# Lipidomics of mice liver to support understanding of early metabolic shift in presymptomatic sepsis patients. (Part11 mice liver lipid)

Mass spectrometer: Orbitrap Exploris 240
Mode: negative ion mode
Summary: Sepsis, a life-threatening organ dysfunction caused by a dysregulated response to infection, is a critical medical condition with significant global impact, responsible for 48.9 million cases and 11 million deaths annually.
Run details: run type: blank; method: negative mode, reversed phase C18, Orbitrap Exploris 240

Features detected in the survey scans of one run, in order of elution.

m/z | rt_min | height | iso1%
216.846 | 3.34 | 4.5e4 | -
496.103 | 3.34 | 3.5e4 | -
506.220 | 3.34 | 2.7e4 | -
530.867 | 3.36 | 3.1e4 | -
295.043 | 3.37 | 4.7e4 | -
305.216 | 3.37 | 2.7e4 | -
612.828 | 3.38 | 3.1e4 | -
543.224 | 3.38 | 2.7e4 | -
525.866 | 3.40 | 3.1e4 | -
780.761 | 3.41 | 2.8e4 | -
526.849 | 3.42 | 2.7e4 | -
436.817 | 3.48 | 2.5e4 | -
200.859 | 3.49 | 3.3e4 | -
619.787 | 3.49 | 2.6e4 | -
504.804 | 3.49 | 2.5e4 | -
201.822 | 3.52 | 2.7e4 | -
297.003 | 3.54 | 2.4e4 | -
690.844 | 3.55 | 2.5e4 | -
790.783 | 3.57 | 2.6e4 | -
784.764 | 3.57 | 2.6e4 | -
630.804 | 3.57 | 2.5e4 | -
826.751 | 3.58 | 3.1e4 | -
218.844 | 3.58 | 2.6e4 | -
260.983 | 3.58 | 2.6e4 | -
517.113 | 3.58 | 2.6e4 | -
582.819 | 3.59 | 3.4e4 | -
336.931 | 3.59 | 3.3e4 | -
684.827 | 3.59 | 3.0e4 | -
493.111 | 3.59 | 2.7e4 | -
535.289 | 3.61 | 4.5e4 | -
478.849 | 3.61 | 2.6e4 | -
441.892 | 3.62 | 3.2e4 | 47
702.807 | 3.62 | 2.6e4 | -
541.839 | 3.62 | 2.5e4 | -
306.859 | 3.63 | 2.8e4 | -
836.778 | 3.63 | 2.5e4 | -
712.838 | 3.64 | 3.4e4 | -
572.850 | 3.64 | 2.8e4 | -
219.862 | 3.64 | 2.6e4 | -
452.862 | 3.69 | 2.9e4 | -
515.115 | 3.71 | 3.5e4 | -
590.834 | 3.71 | 2.9e4 | -
433.871 | 3.71 | 2.7e4 | -
500.845 | 3.71 | 2.6e4 | -
367.906 | 3.72 | 4.3e4 | -
201.802 | 3.72 | 4.1e4 | -
429.877 | 3.72 | 3.9e4 | -
608.330 | 3.72 | 3.0e4 | -
244.849 | 3.72 | 2.8e4 | -
205.988 | 3.72 | 2.6e4 | -
656.809 | 3.73 | 3.0e4 | -
313.078 | 3.74 | 4.3e4 | -
243.947 | 3.74 | 2.9e4 | -
764.782 | 3.75 | 3.1e4 | -
318.023 | 3.77 | 2.5e4 | -
326.904 | 3.82 | 3.6e4 | -
391.887 | 3.82 | 3.3e4 | -
370.886 | 3.84 | 3.3e4 | -
504.804 | 3.85 | 2.4e4 | -
562.818 | 3.87 | 2.9e4 | -
718.786 | 3.88 | 2.9e4 | -
314.854 | 3.88 | 2.5e4 | -
650.800 | 3.91 | 3.5e4 | -
271.921 | 3.92 | 4.6e4 | -
299.919 | 3.92 | 4.3e4 | -
275.824 | 3.92 | 3.4e4 | -
220.845 | 3.92 | 3.1e4 | -
421.842 | 3.92 | 2.6e4 | -
222.811 | 3.93 | 2.9e4 | -
836.779 | 3.93 | 2.9e4 | -
625.803 | 3.93 | 2.7e4 | -
630.804 | 3.93 | 2.6e4 | -
504.864 | 3.95 | 3.5e4 | -
655.823 | 3.96 | 2.5e4 | -
758.764 | 3.97 | 2.9e4 | -
293.179 | 3.98 | 2.5e4 | -
495.221 | 3.99 | 4.2e4 | -
412.192 | 3.99 | 3.3e4 | -
508.816 | 3.99 | 3.0e4 | -
367.906 | 4.00 | 4.8e4 | -
448.099 | 4.00 | 3.7e4 | -
619.786 | 4.00 | 2.9e4 | -
344.885 | 4.00 | 2.5e4 | -
383.189 | 4.00 | 2.4e4 | -
541.017 | 4.03 | 3.0e4 | -
702.809 | 4.03 | 2.9e4 | -
590.835 | 4.04 | 2.7e4 | -
212.929 | 4.05 | 4.1e4 | -
391.031 | 4.08 | 2.7e4 | -
340.203 | 4.08 | 2.7e4 | -
684.826 | 4.10 | 2.6e4 | -
206.855 | 4.10 | 2.5e4 | -
391.887 | 4.11 | 2.7e4 | -
525.866 | 4.11 | 2.7e4 | -
706.758 | 4.13 | 3.2e4 | -
690.844 | 4.13 | 2.8e4 | -
572.791 | 4.13 | 2.7e4 | -
269.933 | 4.13 | 2.6e4 | -
780.760 | 4.16 | 3.4e4 | -
217.850 | 4.17 | 3.0e4 | -
396.891 | 4.17 | 2.6e4 | -
260.932 | 4.20 | 3.2e4 | -
473.851 | 4.20 | 3.0e4 | -
608.331 | 4.23 | 2.9e4 | -
219.862 | 4.24 | 4.4e4 | -
231.871 | 4.24 | 3.8e4 | -
496.103 | 4.24 | 3.3e4 | -
429.877 | 4.24 | 2.4e4 | -
216.937 | 4.25 | 3.2e4 | -
312.857 | 4.25 | 3.0e4 | -
650.802 | 4.26 | 2.8e4 | -
336.931 | 4.26 | 2.6e4 | -
395.908 | 4.29 | 3.7e4 | -
526.849 | 4.29 | 3.3e4 | -
568.832 | 4.29 | 2.9e4 | -
758.766 | 4.29 | 2.6e4 | -
260.983 | 4.29 | 2.4e4 | -
440.910 | 4.32 | 3.3e4 | -
543.224 | 4.32 | 2.5e4 | -
756.098 | 4.34 | 3.8e4 | -
352.854 | 4.34 | 3.1e4 | -
452.845 | 4.34 | 2.8e4 | -
690.779 | 4.34 | 2.4e4 | -
256.964 | 4.36 | 2.4e4 | -
716.778 | 4.37 | 2.9e4 | -
271.921 | 4.40 | 2.7e4 | -
297.003 | 4.40 | 2.5e4 | -
644.789 | 4.41 | 5.2e4 | -
650.796 | 4.41 | 2.6e4 | -
384.935 | 4.42 | 2.9e4 | -
348.984 | 4.42 | 2.7e4 | -
718.785 | 4.42 | 2.6e4 | -
728.750 | 4.45 | 2.7e4 | -
564.344 | 4.48 | 2.6e4 | -
565.281 | 4.49 | 5.4e4 | -
562.818 | 4.51 | 3.1e4 | -
826.753 | 4.52 | 2.6e4 | -
593.853 | 4.54 | 2.7e4 | -
273.827 | 4.55 | 3.1e4 | -
306.909 | 4.55 | 2.9e4 | -
692.780 | 4.55 | 2.5e4 | -
216.937 | 4.56 | 2.6e4 | -
452.863 | 4.58 | 3.7e4 | -
630.804 | 4.58 | 3.2e4 | -
436.816 | 4.58 | 2.8e4 | -
548.853 | 4.61 | 2.9e4 | -
572.850 | 4.62 | 3.2e4 | -
608.811 | 4.62 | 2.5e4 | -
300.004 | 4.62 | 2.5e4 | -
544.839 | 4.63 | 2.5e4 | -
227.495 | 4.64 | 2.9e4 | -
568.832 | 4.64 | 2.5e4 | -
712.837 | 4.65 | 4.8e4 | -
520.832 | 4.65 | 3.8e4 | -
351.942 | 4.65 | 3.4e4 | -
690.844 | 4.65 | 3.3e4 | -
329.085 | 4.65 | 3.0e4 | -
495.221 | 4.65 | 3.0e4 | -
265.904 | 4.65 | 2.9e4 | -
639.840 | 4.65 | 2.9e4 | -
256.964 | 4.65 | 2.6e4 | -
346.882 | 4.65 | 2.5e4 | -
414.882 | 4.66 | 3.1e4 | -
508.816 | 4.67 | 4.4e4 | -
774.745 | 4.68 | 2.5e4 | -
273.827 | 4.71 | 3.4e4 | -
616.224 | 4.71 | 3.4e4 | -
227.796 | 4.71 | 3.3e4 | -
220.845 | 4.71 | 3.2e4 | -
318.852 | 4.71 | 3.0e4 | -
429.877 | 4.71 | 2.9e4 | -
271.921 | 4.71 | 2.5e4 | -
222.811 | 4.72 | 3.9e4 | -
384.935 | 4.73 | 2.7e4 | -
260.983 | 4.73 | 2.5e4 | -
803.197 | 4.74 | 5.2e4 | 80
894.083 | 4.74 | 2.8e4 | -
342.887 | 4.74 | 2.5e4 | -
892.084 | 4.75 | 3.6e4 | -
482.869 | 4.76 | 2.7e4 | -
320.875 | 4.77 | 2.7e4 | -
374.846 | 4.78 | 2.7e4 | -
393.171 | 4.78 | 2.7e4 | -
200.859 | 4.79 | 3.5e4 | -
625.803 | 4.79 | 2.8e4 | -
217.850 | 4.80 | 2.9e4 | -
436.816 | 4.82 | 2.8e4 | -
231.871 | 4.83 | 3.5e4 | -
208.936 | 4.83 | 2.4e4 | -
361.889 | 4.84 | 5.6e4 | -
273.827 | 4.84 | 3.3e4 | -
275.824 | 4.84 | 2.6e4 | -
323.900 | 4.84 | 2.6e4 | -
309.860 | 4.84 | 2.5e4 | -
299.919 | 4.84 | 2.4e4 | -
496.103 | 4.85 | 2.5e4 | -
836.777 | 4.86 | 3.1e4 | -
608.331 | 4.86 | 3.0e4 | -
336.931 | 4.88 | 2.8e4 | -
752.814 | 4.88 | 2.5e4 | -
329.085 | 4.89 | 2.8e4 | -
650.800 | 4.89 | 2.6e4 | -
227.495 | 4.89 | 2.5e4 | -
269.933 | 4.90 | 2.9e4 | -
646.780 | 4.90 | 2.6e4 | -
535.289 | 4.93 | 2.7e4 | -
231.871 | 4.93 | 2.6e4 | -
590.835 | 4.93 | 2.4e4 | -
260.932 | 4.94 | 2.9e4 | -
582.817 | 4.97 | 3.7e4 | -
842.734 | 4.97 | 3.1e4 | -
312.857 | 4.97 | 2.9e4 | -
826.751 | 4.98 | 3.2e4 | -
248.849 | 4.98 | 2.6e4 | -
297.004 | 4.99 | 2.5e4 | -
690.778 | 5.00 | 2.9e4 | -
495.220 | 5.03 | 2.8e4 | -
416.074 | 5.05 | 3.3e4 | -
557.816 | 5.06 | 3.5e4 | -
427.859 | 5.06 | 2.9e4 | -
349.944 | 5.07 | 4.6e4 | -
429.876 | 5.07 | 3.5e4 | -
271.921 | 5.07 | 3.4e4 | -
418.071 | 5.07 | 3.2e4 | -
306.909 | 5.07 | 2.9e4 | -
231.871 | 5.07 | 2.8e4 | -
616.224 | 5.07 | 2.7e4 | -
344.885 | 5.07 | 2.5e4 | -
433.871 | 5.08 | 2.9e4 | -
546.838 | 5.08 | 2.6e4 | -
273.827 | 5.08 | 2.5e4 | -
313.968 | 5.10 | 5.2e4 | -
219.862 | 5.10 | 3.6e4 | -
299.919 | 5.10 | 3.4e4 | -
351.942 | 5.10 | 2.8e4 | -
283.856 | 5.10 | 2.7e4 | -
706.760 | 5.12 | 3.1e4 | -
619.787 | 5.12 | 2.6e4 | -
324.942 | 5.12 | 2.6e4 | -
244.849 | 5.12 | 2.5e4 | -
284.950 | 5.13 | 2.5e4 | -
526.849 | 5.15 | 3.2e4 | -
206.979 | 5.15 | 2.8e4 | -
718.786 | 5.16 | 3.1e4 | -
436.817 | 5.17 | 2.8e4 | -
265.904 | 5.17 | 2.6e4 | -
269.932 | 5.18 | 2.7e4 | -
374.846 | 5.18 | 2.6e4 | -
608.813 | 5.18 | 2.5e4 | -
272.959 | 5.19 | 3.7e4 | -
450.846 | 5.21 | 2.7e4 | -
260.932 | 5.21 | 2.6e4 | -
634.760 | 5.21 | 2.5e4 | -
333.895 | 5.21 | 2.5e4 | -
248.849 | 5.23 | 2.6e4 | -
780.760 | 5.24 | 3.1e4 | -
452.845 | 5.24 | 3.0e4 | -
690.843 | 5.25 | 3.0e4 | -
728.812 | 5.25 | 2.9e4 | -
590.835 | 5.26 | 3.1e4 | -
515.115 | 5.26 | 2.9e4 | -
328.904 | 5.26 | 2.4e4 | -
616.840 | 5.27 | 3.3e4 | -
784.766 | 5.27 | 3.3e4 | -
452.863 | 5.28 | 3.0e4 | -
300.003 | 5.28 | 2.7e4 | -
562.816 | 5.28 | 2.6e4 | -
374.846 | 5.29 | 2.4e4 | -
616.224 | 5.30 | 2.6e4 | -
218.844 | 5.32 | 3.2e4 | -
836.778 | 5.32 | 2.8e4 | -
297.003 | 5.32 | 2.5e4 | -
612.827 | 5.34 | 2.7e4 | -
504.804 | 5.35 | 3.1e4 | -
223.927 | 5.38 | 2.5e4 | -
243.947 | 5.39 | 2.8e4 | -
225.002 | 5.40 | 2.8e4 | -
201.822 | 5.42 | 2.8e4 | -
774.743 | 5.42 | 2.5e4 | -
842.732 | 5.43 | 2.7e4 | -
764.781 | 5.44 | 3.4e4 | -
702.808 | 5.44 | 3.3e4 | -
284.950 | 5.47 | 2.8e4 | -
594.836 | 5.47 | 2.7e4 | -
504.863 | 5.48 | 4.0e4 | -
260.932 | 5.48 | 2.5e4 | -
227.495 | 5.48 | 2.5e4 | -
300.004 | 5.49 | 3.4e4 | -
414.882 | 5.49 | 3.2e4 | -
648.791 | 5.49 | 3.0e4 | -
305.215 | 5.49 | 2.5e4 | -
630.803 | 5.50 | 3.9e4 | -
784.765 | 5.50 | 3.5e4 | -
336.930 | 5.50 | 2.6e4 | -
216.937 | 5.52 | 2.6e4 | -
440.909 | 5.52 | 2.4e4 | -
450.846 | 5.53 | 3.2e4 | -
418.072 | 5.53 | 2.5e4 | -
706.759 | 5.54 | 2.8e4 | -
619.786 | 5.54 | 2.7e4 | -
253.960 | 5.56 | 3.1e4 | -
684.826 | 5.56 | 3.1e4 | -
650.796 | 5.56 | 2.7e4 | -
346.894 | 5.57 | 2.5e4 | -
391.887 | 5.57 | 2.5e4 | -
324.942 | 5.57 | 2.5e4 | -
260.932 | 5.58 | 2.7e4 | -
515.115 | 5.58 | 2.7e4 | -
318.852 | 5.58 | 2.6e4 | -
311.875 | 5.59 | 2.9e4 | -
217.850 | 5.59 | 2.6e4 | -
265.904 | 5.60 | 3.0e4 | -
306.858 | 5.61 | 3.0e4 | -
650.801 | 5.61 | 2.5e4 | -
424.843 | 5.63 | 2.5e4 | -
666.776 | 5.64 | 3.2e4 | -
836.779 | 5.64 | 2.8e4 | -
362.940 | 5.65 | 3.5e4 | -
690.778 | 5.65 | 2.5e4 | -
396.891 | 5.65 | 2.5e4 | -
728.812 | 5.66 | 3.0e4 | -
241.823 | 5.66 | 2.6e4 | -
293.179 | 5.66 | 2.5e4 | -
244.849 | 5.66 | 2.4e4 | -
572.790 | 5.69 | 2.7e4 | -
320.875 | 5.69 | 2.5e4 | -
330.877 | 5.69 | 2.5e4 | -
227.493 | 5.69 | 2.4e4 | -
829.115 | 5.71 | 4.5e4 | 60
336.930 | 5.71 | 2.5e4 | -
530.867 | 5.73 | 3.5e4 | -
790.783 | 5.73 | 3.0e4 | -
326.904 | 5.73 | 2.7e4 | -
302.899 | 5.74 | 3.1e4 | -
564.829 | 5.75 | 4.6e4 | -
598.855 | 5.75 | 2.6e4 | -
441.892 | 5.78 | 3.4e4 | -
616.224 | 5.78 | 2.5e4 | -
225.799 | 5.79 | 3.8e4 | -
512.166 | 5.79 | 3.4e4 | -
231.871 | 5.79 | 2.7e4 | -
374.846 | 5.80 | 2.8e4 | -
260.983 | 5.81 | 3.0e4 | -
348.984 | 5.81 | 2.6e4 | -
500.845 | 5.82 | 3.3e4 | -
646.779 | 5.82 | 3.0e4 | -
612.828 | 5.82 | 2.7e4 | -
324.882 | 5.84 | 3.2e4 | -
656.808 | 5.86 | 3.8e4 | -
253.960 | 5.86 | 2.6e4 | -
609.827 | 5.87 | 3.0e4 | -
227.894 | 5.89 | 3.5e4 | -
271.921 | 5.89 | 3.1e4 | -
780.760 | 5.89 | 3.0e4 | -
842.734 | 5.89 | 3.0e4 | -
593.123 | 5.89 | 2.5e4 | -
206.979 | 5.89 | 2.5e4 | -
243.947 | 5.90 | 3.2e4 | -
535.288 | 5.90 | 2.9e4 | -
786.774 | 5.90 | 2.5e4 | -
367.906 | 5.91 | 3.2e4 | -
241.947 | 5.91 | 2.8e4 | -
638.771 | 5.93 | 3.1e4 | -
690.778 | 5.94 | 3.1e4 | -
225.002 | 5.94 | 2.9e4 | -
320.875 | 5.94 | 2.7e4 | -
370.886 | 5.95 | 3.6e4 | -
230.766 | 5.95 | 3.6e4 | -
650.803 | 5.96 | 3.7e4 | -
216.937 | 5.96 | 2.8e4 | -
612.828 | 5.96 | 2.5e4 | -
284.950 | 5.97 | 2.8e4 | -
496.103 | 5.97 | 2.8e4 | -
393.172 | 5.97 | 2.6e4 | -
830.760 | 5.97 | 2.5e4 | -
616.839 | 5.98 | 2.6e4 | -
324.942 | 5.98 | 2.6e4 | -
310.905 | 5.98 | 2.5e4 | -
269.933 | 5.99 | 3.1e4 | -
774.746 | 5.99 | 2.9e4 | -
318.852 | 5.99 | 2.6e4 | -
790.781 | 5.99 | 2.5e4 | -
619.787 | 6.01 | 3.1e4 | -
515.115 | 6.01 | 2.8e4 | -
590.834 | 6.01 | 2.7e4 | -
690.780 | 6.03 | 3.6e4 | -
500.845 | 6.03 | 3.3e4 | -
327.921 | 6.04 | 4.4e4 | -
508.816 | 6.05 | 3.7e4 | -
373.904 | 6.05 | 3.3e4 | -
299.919 | 6.05 | 2.6e4 | -
452.863 | 6.06 | 2.8e4 | -
758.765 | 6.08 | 2.9e4 | -
367.906 | 6.08 | 2.6e4 | -
440.828 | 6.08 | 2.6e4 | -
452.845 | 6.08 | 2.6e4 | -
544.840 | 6.09 | 3.1e4 | -
639.839 | 6.09 | 2.5e4 | -
598.793 | 6.10 | 3.0e4 | -
690.844 | 6.10 | 3.0e4 | -
